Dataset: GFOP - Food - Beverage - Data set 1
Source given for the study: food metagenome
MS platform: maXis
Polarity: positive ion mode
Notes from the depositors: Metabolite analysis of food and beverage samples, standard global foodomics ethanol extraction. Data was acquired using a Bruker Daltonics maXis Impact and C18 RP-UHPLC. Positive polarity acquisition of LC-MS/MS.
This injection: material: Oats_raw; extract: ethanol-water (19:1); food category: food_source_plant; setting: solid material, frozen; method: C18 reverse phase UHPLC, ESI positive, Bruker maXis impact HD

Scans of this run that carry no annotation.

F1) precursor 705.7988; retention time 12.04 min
417.243;4  439.208;4  481.305;4  495.273;6  533.321;4  551.325;8  552.328;5  591.367;6  607.404;7  641.510;100  642.514;23  643.531;4  663.452;7  690.142;4  705.798;72

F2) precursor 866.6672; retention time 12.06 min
862.664;1  863.676;1  866.669;100

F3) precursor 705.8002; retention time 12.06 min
475.290;8  495.268;7  551.325;11  607.393;8  641.510;41  642.519;15  663.450;8  664.454;6  690.137;4  690.793;8  691.140;5  705.799;100

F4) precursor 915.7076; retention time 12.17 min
317.210;17  633.450;7  635.467;13  636.473;9  913.688;100  915.704;92

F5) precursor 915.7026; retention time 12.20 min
317.209;14  633.451;6  635.465;15  636.466;7  913.690;100  915.705;77

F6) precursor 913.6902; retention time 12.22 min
93.072;1  109.099;1  121.104;1  133.102;2  317.209;18  318.213;3  595.474;1  596.477;1  597.488;4  598.491;1  599.500;2  600.509;1  613.491;1  619.468;3  633.449;5  634.447;3  635.465;9  636.468;4  637.480;1  910.717;1  913.691;100

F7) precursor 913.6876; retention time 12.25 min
107.085;1  259.206;1  317.209;11  318.212;3  597.497;2  598.482;2  599.504;2  619.471;3  620.477;1  621.485;1  633.450;8  634.445;3  635.465;7  636.463;3  875.714;1  909.699;1  913.690;100

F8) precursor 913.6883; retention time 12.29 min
317.207;16  619.476;3  633.450;4  634.449;3  635.471;6  636.472;4  913.690;100

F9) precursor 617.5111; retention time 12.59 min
393.969;14  455.989;26  475.995;19  477.998;21  540.011;38  558.016;14  615.580;19  617.514;100

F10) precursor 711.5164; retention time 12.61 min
90.976;5  643.526;100  644.526;43  645.535;9

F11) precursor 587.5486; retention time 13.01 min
587.547;100

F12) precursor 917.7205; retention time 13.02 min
319.229;4  597.484;2  599.503;4  621.490;2  637.476;7  638.499;3  639.476;2  917.720;100
